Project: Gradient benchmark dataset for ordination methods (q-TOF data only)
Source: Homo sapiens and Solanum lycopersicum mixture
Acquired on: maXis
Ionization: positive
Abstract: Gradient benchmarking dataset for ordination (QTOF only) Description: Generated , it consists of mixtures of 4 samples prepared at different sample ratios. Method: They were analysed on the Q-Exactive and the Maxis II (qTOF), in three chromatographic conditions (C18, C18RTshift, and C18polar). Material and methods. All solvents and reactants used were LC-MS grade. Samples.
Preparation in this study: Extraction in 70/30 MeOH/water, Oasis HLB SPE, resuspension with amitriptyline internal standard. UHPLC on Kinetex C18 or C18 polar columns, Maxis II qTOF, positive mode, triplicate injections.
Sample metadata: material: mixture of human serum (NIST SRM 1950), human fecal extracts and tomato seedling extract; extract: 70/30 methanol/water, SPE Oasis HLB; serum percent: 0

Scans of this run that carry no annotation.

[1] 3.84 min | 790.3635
105.069 : 57; 111.045 : 4; 120.079 : 6; 121.065 : 39; 126.090 : 4; 129.032 : 4; 129.055 : 6; 139.109 : 3; 147.065 : 15; 165.094 : 4; 173.130 : 4; 180.101 : 3; 185.089 : 3; 240.135 : 3; 267.123 : 37; 268.125 : 4; 273.134 : 3; 281.102 : 6; 387.180 : 44; 388.185 : 10; 389.190 : 4; 405.214 : 7; 406.234 : 4; 407.245 : 9; 409.164 : 100; 410.166 : 14; 427.029 : 4; 490.170 : 4; 729.920 : 5

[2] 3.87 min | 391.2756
105.068 : 9; 107.084 : 12; 119.084 : 11; 121.100 : 10; 133.101 : 11; 145.101 : 19; 147.116 : 24; 149.131 : 8; 159.115 : 18; 161.132 : 19; 171.115 : 8; 173.131 : 11; 185.132 : 11; 187.146 : 17; 189.164 : 7; 199.147 : 19; 201.162 : 28; 211.147 : 9; 213.163 : 23; 215.179 : 100; 216.181 : 14; 225.162 : 9; 227.178 : 8; 229.159 : 7; 243.173 : 8; 247.168 : 8; 261.185 : 9; 309.256 : 24; 310.261 : 8; 319.244 : 8; 327.268 : 44; 328.271 : 13; 337.252 : 17; 355.262 : 27; 356.265 : 8; 373.272 : 8

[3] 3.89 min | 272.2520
100.076 : 13; 102.052 : 32; 104.069 : 100; 110.059 : 15; 123.115 : 20; 145.100 : 14; 147.097 : 13; 159.042 : 13; 254.251 : 56; 256.253 : 23

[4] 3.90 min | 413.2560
95.087 : 13; 98.946 : 9; 98.982 : 46; 105.067 : 13; 107.084 : 31; 108.086 : 9; 109.101 : 14; 112.075 : 9; 133.062 : 12; 133.102 : 14; 145.104 : 18; 147.115 : 33; 155.009 : 100; 159.117 : 18; 161.133 : 21; 163.107 : 11; 181.082 : 10; 185.127 : 12; 189.162 : 9; 191.105 : 10; 211.154 : 13; 213.163 : 15; 217.161 : 11; 231.175 : 10; 240.232 : 10; 241.193 : 10; 243.174 : 9; 253.195 : 14; 269.227 : 9; 271.207 : 15; 271.229 : 28; 307.147 : 10; 339.259 : 11; 396.324 : 11; 397.307 : 19; 411.258 : 13

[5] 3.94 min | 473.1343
105.067 : 25; 107.083 : 21; 109.101 : 17; 121.099 : 30; 133.101 : 32; 135.112 : 16; 145.101 : 27; 147.114 : 24; 149.131 : 19; 159.115 : 34; 161.129 : 31; 163.145 : 30; 173.130 : 40; 175.144 : 34; 177.163 : 69; 187.148 : 34; 189.164 : 75; 191.142 : 17; 197.129 : 17; 199.146 : 27; 201.163 : 63; 203.180 : 24; 205.119 : 17; 205.157 : 100; 215.176 : 15; 219.140 : 20; 219.177 : 34; 233.197 : 18; 243.172 : 15; 253.192 : 18; 273.222 : 18; 361.135 : 44; 407.330 : 21; 408.351 : 15; 427.346 : 15; 445.111 : 15

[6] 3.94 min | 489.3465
107.084 : 8; 109.099 : 7; 119.084 : 8; 121.101 : 7; 133.098 : 12; 135.113 : 9; 145.101 : 12; 147.116 : 8; 149.134 : 13; 159.115 : 14; 161.131 : 17; 163.146 : 8; 173.134 : 13; 175.149 : 16; 177.162 : 28; 179.141 : 8; 185.130 : 14; 187.147 : 32; 189.162 : 63; 190.168 : 9; 191.145 : 7; 191.178 : 10; 201.163 : 55; 202.166 : 11; 203.147 : 8; 203.177 : 28; 205.157 : 100; 206.161 : 17; 207.174 : 13; 215.178 : 8; 219.173 : 39; 395.327 : 10; 407.328 : 44; 408.330 : 13; 425.343 : 17; 453.337 : 10

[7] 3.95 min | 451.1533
86.059 : 64; 145.098 : 13; 147.117 : 10; 161.130 : 12; 175.144 : 14; 176.034 : 61; 177.036 : 15; 177.160 : 12; 181.085 : 19; 189.162 : 16; 201.165 : 12; 208.061 : 62; 209.081 : 26; 216.055 : 12; 218.051 : 11; 225.082 : 16; 226.088 : 12; 240.100 : 26; 243.042 : 25; 244.053 : 22; 245.037 : 10; 260.046 : 79; 261.045 : 10; 262.043 : 19; 270.031 : 36; 275.068 : 12; 288.043 : 100; 289.047 : 11; 290.037 : 37; 316.072 : 50; 334.082 : 66; 335.088 : 21; 336.084 : 23; 419.135 : 55; 420.137 : 23; 421.133 : 16

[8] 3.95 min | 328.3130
79.052 : 14; 91.051 : 17; 105.068 : 26; 107.085 : 13; 117.065 : 14; 123.041 : 100; 131.042 : 33; 135.114 : 15; 138.093 : 18; 140.107 : 19; 145.100 : 15; 147.042 : 16; 147.119 : 27; 149.059 : 16; 157.064 : 33; 157.105 : 22; 163.071 : 15; 174.061 : 22; 175.038 : 87; 176.046 : 14; 178.115 : 14; 183.081 : 34; 185.061 : 69; 186.219 : 32; 187.143 : 14; 188.164 : 53; 201.091 : 48; 203.106 : 41; 208.169 : 29; 209.099 : 20; 211.065 : 14; 218.148 : 17; 226.168 : 18; 227.107 : 14; 243.064 : 40; 287.140 : 14

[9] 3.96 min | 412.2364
87.040 : 5; 95.048 : 5; 98.983 : 9; 109.100 : 14; 110.090 : 5; 123.053 : 6; 136.076 : 7; 145.101 : 5; 149.090 : 5; 155.005 : 17; 161.131 : 8; 165.089 : 6; 165.120 : 5; 169.102 : 5; 173.023 : 6; 173.129 : 7; 175.111 : 8; 179.102 : 5; 179.180 : 6; 183.114 : 6; 193.086 : 5; 208.108 : 5; 209.076 : 8; 229.145 : 6; 240.230 : 17; 271.226 : 100; 272.223 : 9; 273.232 : 5; 289.196 : 7; 321.198 : 5; 337.199 : 6; 410.155 : 5

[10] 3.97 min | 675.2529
86.099 : 11; 97.061 : 14; 126.119 : 11; 155.065 : 14; 199.153 : 13; 213.107 : 12; 233.147 : 11; 269.228 : 12; 299.152 : 11; 405.234 : 13; 482.268 : 16; 498.187 : 13; 498.368 : 14; 545.241 : 13; 555.196 : 25; 556.183 : 20; 557.194 : 14; 574.248 : 15; 583.217 : 15; 588.225 : 12; 589.235 : 11; 601.239 : 12; 602.032 : 11; 617.242 : 18; 622.024 : 13; 643.237 : 31; 644.246 : 32; 645.250 : 50; 657.259 : 19; 660.245 : 100; 661.253 : 68; 662.246 : 25; 663.238 : 16; 673.384 : 20

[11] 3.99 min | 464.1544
119.082 : 5; 132.010 : 6; 149.095 : 8; 151.077 : 7; 161.109 : 13; 177.094 : 5; 201.081 : 19; 213.085 : 5; 227.103 : 7; 228.104 : 6; 242.106 : 7; 246.140 : 5; 254.098 : 12; 255.116 : 16; 256.123 : 25; 257.132 : 20; 258.140 : 15; 268.122 : 11; 269.130 : 14; 270.138 : 100; 271.143 : 33; 272.158 : 6; 273.215 : 5; 282.139 : 47; 283.145 : 24; 296.151 : 42; 297.162 : 44; 298.129 : 8; 298.171 : 10; 300.150 : 8; 326.161 : 6; 340.174 : 6; 384.168 : 7; 385.178 : 6; 386.188 : 33; 387.187 : 6

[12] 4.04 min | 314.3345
96.935 : 11; 133.066 : 15; 172.175 : 18; 174.183 : 78; 175.188 : 16; 184.073 : 11; 186.220 : 100; 187.122 : 16; 187.222 : 27; 207.175 : 13; 239.115 : 12

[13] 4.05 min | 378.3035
95.059 : 15; 96.061 : 2; 109.072 : 2; 122.080 : 4; 137.059 : 5; 162.130 : 2; 239.068 : 3; 240.266 : 2; 252.266 : 3; 291.281 : 2; 303.276 : 4; 305.294 : 100; 306.297 : 24; 307.300 : 2; 317.289 : 5; 331.217 : 3; 332.305 : 35; 333.310 : 13; 334.321 : 11; 335.326 : 6

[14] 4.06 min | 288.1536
107.085 : 3; 121.098 : 3; 135.043 : 100; 136.046 : 9; 138.090 : 19; 147.114 : 5; 149.130 : 4; 155.018 : 4; 159.031 : 3; 203.073 : 4; 217.031 : 3; 241.227 : 3; 288.155 : 20

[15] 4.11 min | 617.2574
91.040 : 11; 123.039 : 11; 133.071 : 10; 141.072 : 9; 165.088 : 12; 199.145 : 9; 201.049 : 11; 215.179 : 9; 253.120 : 10; 253.208 : 10; 261.207 : 9; 265.015 : 15; 267.171 : 10; 283.017 : 100; 287.943 : 13; 310.922 : 9; 331.954 : 10; 333.197 : 25; 333.231 : 9; 336.261 : 16; 351.015 : 9; 351.958 : 13; 393.266 : 9; 393.970 : 19; 413.973 : 9; 415.969 : 14; 475.989 : 21; 477.994 : 15; 540.007 : 50; 541.004 : 9; 553.285 : 9; 558.019 : 22; 580.417 : 11; 591.320 : 12; 592.318 : 18; 598.420 : 15

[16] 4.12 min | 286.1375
115.052 : 20; 135.042 : 26; 143.048 : 21; 151.098 : 3; 159.042 : 6; 171.043 : 20; 173.058 : 7; 201.054 : 100; 202.056 : 14

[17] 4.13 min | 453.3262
81.067 : 15; 95.083 : 16; 107.082 : 27; 119.083 : 20; 121.100 : 24; 123.038 : 15; 133.099 : 44; 135.116 : 16; 145.100 : 39; 147.113 : 21; 149.128 : 16; 159.115 : 44; 161.130 : 24; 163.147 : 17; 165.092 : 14; 171.117 : 15; 173.132 : 49; 177.158 : 15; 187.146 : 37; 189.162 : 67; 190.170 : 22; 191.138 : 17; 191.178 : 18; 199.145 : 28; 201.163 : 100; 202.165 : 16; 203.181 : 17; 213.164 : 46; 215.182 : 42; 216.182 : 16; 219.174 : 57; 241.191 : 23; 243.210 : 14; 267.208 : 18; 407.325 : 25; 408.335 : 17

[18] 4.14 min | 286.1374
115.052 : 23; 135.042 : 26; 143.047 : 25; 144.051 : 3; 151.098 : 3; 159.043 : 6; 171.043 : 21; 172.046 : 3; 173.058 : 9; 201.053 : 100; 202.056 : 13

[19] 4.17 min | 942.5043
143.082 : 12; 176.035 : 13; 187.102 : 11; 203.138 : 14; 211.143 : 15; 242.152 : 21; 260.158 : 15; 261.163 : 11; 290.079 : 63; 291.084 : 13; 325.179 : 9; 341.214 : 11; 359.139 : 19; 359.226 : 11; 387.136 : 60; 388.136 : 14; 398.245 : 15; 412.251 : 11; 454.213 : 10; 455.192 : 13; 469.274 : 9; 472.220 : 33; 482.200 : 9; 500.216 : 100; 501.216 : 19; 511.306 : 9; 529.299 : 9; 582.348 : 9; 613.298 : 60; 614.302 : 18; 615.294 : 13; 665.398 : 11; 682.309 : 11; 700.332 : 24; 753.353 : 10; 754.434 : 10

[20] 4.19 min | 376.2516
93.069 : 8; 105.068 : 11; 107.083 : 14; 109.100 : 13; 119.083 : 21; 121.101 : 14; 125.069 : 15; 126.053 : 10; 133.101 : 22; 135.115 : 30; 145.098 : 12; 147.115 : 25; 149.132 : 14; 159.115 : 13; 161.131 : 23; 163.144 : 9; 173.131 : 14; 175.146 : 14; 187.147 : 10; 189.160 : 9; 201.162 : 17; 208.141 : 22; 209.126 : 92; 210.114 : 11; 215.180 : 23; 218.127 : 28; 219.110 : 11; 261.182 : 11; 275.174 : 48; 292.201 : 100; 293.188 : 46; 302.184 : 93; 303.186 : 24; 339.265 : 9; 357.276 : 29; 358.279 : 15

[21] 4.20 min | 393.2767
91.052 : 2; 105.069 : 3; 114.064 : 2; 119.082 : 2; 120.010 : 2; 132.088 : 4; 147.119 : 3; 151.066 : 2; 159.114 : 3; 161.128 : 2; 177.049 : 3; 181.130 : 2; 186.137 : 2; 199.135 : 2; 208.143 : 3; 209.126 : 6; 218.134 : 2; 227.135 : 3; 247.175 : 2; 247.932 : 2; 263.240 : 2; 275.182 : 4; 292.205 : 14; 293.187 : 13; 294.188 : 4; 302.187 : 14; 303.182 : 3; 355.277 : 2; 358.253 : 2; 376.174 : 3; 376.257 : 100; 377.266 : 18; 378.265 : 4

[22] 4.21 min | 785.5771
135.114 : 4; 147.115 : 4; 161.131 : 3; 175.145 : 3; 195.137 : 2; 209.152 : 2; 221.150 : 4; 229.189 : 2; 247.167 : 4; 261.182 : 3; 275.199 : 2; 321.257 : 5; 339.269 : 17; 340.268 : 4; 357.277 : 100; 358.281 : 24; 359.285 : 3; 375.289 : 6; 398.242 : 3

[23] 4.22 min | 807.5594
173.081 : 3; 225.159 : 3; 299.138 : 2; 301.072 : 3; 304.167 : 2; 322.270 : 2; 323.145 : 3; 329.075 : 2; 354.144 : 2; 357.271 : 4; 411.252 : 15; 412.168 : 2; 412.251 : 6; 413.256 : 12; 415.181 : 2; 415.281 : 100; 416.283 : 19; 417.295 : 3; 437.255 : 3; 498.357 : 2; 523.293 : 3; 668.369 : 2

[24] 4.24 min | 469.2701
85.026 : 12; 91.036 : 21; 91.052 : 14; 93.068 : 38; 97.027 : 45; 101.022 : 17; 105.071 : 21; 107.084 : 26; 109.061 : 11; 109.101 : 35; 119.080 : 21; 121.099 : 46; 123.116 : 14; 125.098 : 13; 127.037 : 23; 131.084 : 20; 133.099 : 22; 135.115 : 29; 145.099 : 39; 147.114 : 15; 149.090 : 11; 149.132 : 20; 151.114 : 12; 156.073 : 17; 159.064 : 11; 159.115 : 17; 161.131 : 12; 175.108 : 13; 187.143 : 12; 189.160 : 12; 215.178 : 49; 216.181 : 20; 229.159 : 14; 233.189 : 18; 307.225 : 100; 308.236 : 13

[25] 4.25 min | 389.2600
95.085 : 9; 119.085 : 13; 121.099 : 10; 131.083 : 8; 133.099 : 9; 145.099 : 55; 147.115 : 18; 149.130 : 26; 159.116 : 14; 161.132 : 11; 171.120 : 8; 175.145 : 6; 185.131 : 8; 187.144 : 10; 199.148 : 27; 201.163 : 21; 209.131 : 7; 211.146 : 7; 213.164 : 18; 215.179 : 37; 225.160 : 7; 227.142 : 12; 227.176 : 11; 229.160 : 9; 239.176 : 7; 243.173 : 7; 245.154 : 12; 261.184 : 6; 309.256 : 100; 310.257 : 9; 319.237 : 10; 325.250 : 14; 337.250 : 15; 353.247 : 6; 355.260 : 42; 356.259 : 9

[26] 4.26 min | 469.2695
85.027 : 23; 91.051 : 22; 93.068 : 26; 95.083 : 25; 97.026 : 52; 101.022 : 19; 105.067 : 27; 107.085 : 41; 109.099 : 39; 110.069 : 44; 119.084 : 25; 121.099 : 65; 123.115 : 26; 127.039 : 16; 131.082 : 31; 133.100 : 55; 135.114 : 24; 136.117 : 15; 145.099 : 42; 147.114 : 14; 149.133 : 22; 151.109 : 12; 155.010 : 11; 156.076 : 84; 159.117 : 27; 161.099 : 11; 173.133 : 28; 175.108 : 16; 187.146 : 13; 215.176 : 32; 216.183 : 12; 233.189 : 20; 285.244 : 17; 305.120 : 11; 307.227 : 100; 308.231 : 17

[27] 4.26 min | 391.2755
105.069 : 5; 107.084 : 8; 109.100 : 5; 119.084 : 6; 121.100 : 5; 131.084 : 5; 133.099 : 8; 145.100 : 47; 146.104 : 6; 147.115 : 16; 149.131 : 21; 157.099 : 5; 159.116 : 12; 161.130 : 10; 171.115 : 5; 173.131 : 8; 185.131 : 10; 187.147 : 8; 199.147 : 28; 200.150 : 5; 201.163 : 21; 209.132 : 5; 213.163 : 20; 215.178 : 24; 225.164 : 5; 227.143 : 8; 227.179 : 14; 241.194 : 5; 245.154 : 11; 259.168 : 5; 309.256 : 100; 310.259 : 20; 319.240 : 8; 337.252 : 20; 355.262 : 39; 356.263 : 9

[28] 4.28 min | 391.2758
105.068 : 8; 107.084 : 10; 109.099 : 6; 119.084 : 8; 121.099 : 7; 131.084 : 7; 133.100 : 10; 135.115 : 6; 145.100 : 64; 146.103 : 7; 147.115 : 17; 149.131 : 22; 157.100 : 6; 159.115 : 16; 161.131 : 11; 171.116 : 7; 173.132 : 10; 185.131 : 10; 187.147 : 10; 199.147 : 32; 200.150 : 5; 201.162 : 24; 209.131 : 5; 211.148 : 5; 213.163 : 24; 215.178 : 26; 227.142 : 9; 227.179 : 16; 245.152 : 9; 259.167 : 5; 309.256 : 100; 310.260 : 21; 319.240 : 11; 337.252 : 21; 355.261 : 46; 356.265 : 9

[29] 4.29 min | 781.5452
145.099 : 4; 149.132 : 2; 163.146 : 2; 215.180 : 4; 245.152 : 4; 259.167 : 2; 309.257 : 73; 310.260 : 15; 319.239 : 4; 327.267 : 4; 337.251 : 26; 338.255 : 6; 355.262 : 100; 356.265 : 26; 357.269 : 3; 373.273 : 98; 374.275 : 26; 375.278 : 4; 391.282 : 31; 392.286 : 8

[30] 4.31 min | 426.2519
93.068 : 4; 95.050 : 5; 109.099 : 18; 121.098 : 4; 136.932 : 5; 137.094 : 5; 149.095 : 16; 151.146 : 5; 157.096 : 4; 161.057 : 4; 161.130 : 5; 175.145 : 4; 187.031 : 5; 189.124 : 9; 211.203 : 11; 212.207 : 5; 229.212 : 12; 247.166 : 5; 251.079 : 4; 254.245 : 7; 255.169 : 4; 262.145 : 4; 264.228 : 4; 285.103 : 4; 285.241 : 100; 286.242 : 9; 287.117 : 4; 287.246 : 4; 330.205 : 4; 362.191 : 4; 375.175 : 4; 411.183 : 4

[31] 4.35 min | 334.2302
84.078 : 8; 86.094 : 34; 95.087 : 4; 107.047 : 4; 112.074 : 25; 113.053 : 5; 123.043 : 100; 137.050 : 3; 140.103 : 5; 149.056 : 7; 154.120 : 5; 157.068 : 4; 168.136 : 6; 191.103 : 4; 224.199 : 16; 316.230 : 4; 332.217 : 4

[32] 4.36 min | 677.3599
95.082 : 3; 107.083 : 6; 109.099 : 8; 119.084 : 4; 121.100 : 7; 123.116 : 7; 131.083 : 3; 133.098 : 5; 135.115 : 12; 145.050 : 3; 145.100 : 5; 147.116 : 6; 149.131 : 12; 159.116 : 10; 161.132 : 6; 163.061 : 3; 163.147 : 7; 173.132 : 13; 175.148 : 3; 177.161 : 3; 187.147 : 9; 191.142 : 4; 205.156 : 3; 233.225 : 3; 243.211 : 27; 244.213 : 5; 261.220 : 100; 262.224 : 24; 263.227 : 3; 279.232 : 9; 335.256 : 27; 336.257 : 7; 353.266 : 22; 354.270 : 4; 497.309 : 3; 622.032 : 3

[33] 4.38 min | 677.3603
93.068 : 4; 95.083 : 5; 105.069 : 3; 107.083 : 4; 109.100 : 8; 119.084 : 3; 121.099 : 10; 123.115 : 5; 131.083 : 5; 133.099 : 5; 135.115 : 10; 137.130 : 3; 145.047 : 3; 145.099 : 5; 147.115 : 7; 149.131 : 12; 159.115 : 7; 161.130 : 6; 163.059 : 3; 163.147 : 8; 173.132 : 10; 175.146 : 3; 177.162 : 5; 187.147 : 8; 201.164 : 3; 205.158 : 3; 233.225 : 5; 243.210 : 24; 244.213 : 4; 261.220 : 100; 262.224 : 16; 279.231 : 5; 335.257 : 24; 336.261 : 5; 353.267 : 16; 354.273 : 4

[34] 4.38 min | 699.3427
156.037 : 5; 191.025 : 5; 196.107 : 5; 228.058 : 10; 277.139 : 14; 321.052 : 5; 347.094 : 5; 358.165 : 41; 358.664 : 19; 359.167 : 8; 365.102 : 13; 421.134 : 8; 537.205 : 5; 537.303 : 100; 538.305 : 33; 539.304 : 5

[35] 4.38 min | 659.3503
85.028 : 5; 91.029 : 4; 93.070 : 8; 95.084 : 4; 97.028 : 16; 99.041 : 11; 107.084 : 11; 109.023 : 6; 109.100 : 9; 115.035 : 6; 117.067 : 6; 119.086 : 7; 121.102 : 8; 127.037 : 17; 133.103 : 5; 135.078 : 5; 135.114 : 9; 137.096 : 5; 145.049 : 18; 145.096 : 5; 147.114 : 10; 149.130 : 9; 173.132 : 11; 175.145 : 5; 183.064 : 9; 187.145 : 7; 201.073 : 13; 201.161 : 6; 243.208 : 10; 244.214 : 6; 261.220 : 34; 262.222 : 6; 335.256 : 100; 336.261 : 23; 363.256 : 6; 479.301 : 10

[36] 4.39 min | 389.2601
105.068 : 13; 107.084 : 10; 119.084 : 17; 133.100 : 15; 143.084 : 8; 145.100 : 48; 147.115 : 100; 148.119 : 9; 157.100 : 16; 159.116 : 21; 161.131 : 19; 169.100 : 8; 171.116 : 8; 173.131 : 11; 183.115 : 8; 185.131 : 14; 187.146 : 9; 197.131 : 21; 199.147 : 39; 200.150 : 7; 201.164 : 13; 211.147 : 23; 213.162 : 44; 214.166 : 7; 215.179 : 9; 225.162 : 7; 229.159 : 13; 231.173 : 7; 243.138 : 14; 295.206 : 7; 307.241 : 27; 325.251 : 96; 326.255 : 17; 335.235 : 17; 353.247 : 29; 371.258 : 17

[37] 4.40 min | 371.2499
93.068 : 7; 105.067 : 10; 119.084 : 15; 131.083 : 7; 133.099 : 25; 143.082 : 8; 145.100 : 53; 147.114 : 100; 148.119 : 12; 157.098 : 23; 159.115 : 24; 161.132 : 14; 169.100 : 7; 171.116 : 15; 173.131 : 7; 175.148 : 7; 185.132 : 16; 197.131 : 27; 199.147 : 38; 201.166 : 14; 211.148 : 26; 213.164 : 24; 215.180 : 7; 225.162 : 15; 229.156 : 6; 255.210 : 12; 265.192 : 7; 268.264 : 17; 269.263 : 10; 307.240 : 16; 325.252 : 52; 326.260 : 11; 335.236 : 11; 337.249 : 6; 353.248 : 9; 355.261 : 16

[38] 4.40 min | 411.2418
105.074 : 16; 131.091 : 15; 135.081 : 19; 143.084 : 19; 145.110 : 22; 151.060 : 19; 153.075 : 15; 158.088 : 19; 167.094 : 100; 171.115 : 15; 185.132 : 15; 187.072 : 16; 197.128 : 21; 215.177 : 25; 225.179 : 15; 253.196 : 15; 255.121 : 24; 263.163 : 18; 269.191 : 23; 291.111 : 22; 318.277 : 44; 319.289 : 17; 325.248 : 18; 339.215 : 18; 350.299 : 17; 393.258 : 15; 409.149 : 15; 409.286 : 15; 409.315 : 15

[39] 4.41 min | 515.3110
79.050 : 18; 105.069 : 21; 107.083 : 16; 109.100 : 24; 137.055 : 14; 145.099 : 18; 147.119 : 21; 149.132 : 33; 159.118 : 12; 163.149 : 23; 166.086 : 17; 175.147 : 23; 183.083 : 17; 184.070 : 12; 195.098 : 18; 201.128 : 12; 205.156 : 23; 243.210 : 23; 257.170 : 14; 261.220 : 100; 273.215 : 14; 279.233 : 12; 281.097 : 15; 301.149 : 13; 333.240 : 31; 335.253 : 23; 336.260 : 12; 351.252 : 16; 353.280 : 13; 427.213 : 17; 445.222 : 80; 446.225 : 16; 497.321 : 63; 498.329 : 53; 499.312 : 11; 513.359 : 28

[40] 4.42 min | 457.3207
95.087 : 6; 107.083 : 9; 109.100 : 8; 120.085 : 7; 121.059 : 11; 121.097 : 8; 131.085 : 6; 137.095 : 7; 149.095 : 14; 163.072 : 11; 165.053 : 6; 165.091 : 100; 166.092 : 8; 173.131 : 12; 175.149 : 18; 181.086 : 6; 187.148 : 9; 191.105 : 8; 191.178 : 12; 201.162 : 23; 211.147 : 7; 215.181 : 7; 247.152 : 6; 251.178 : 7; 285.242 : 27; 286.243 : 12; 287.188 : 6; 298.264 : 7; 325.157 : 7; 331.217 : 8; 351.163 : 9; 364.192 : 7; 381.323 : 6; 445.227 : 10; 455.288 : 10; 457.324 : 69
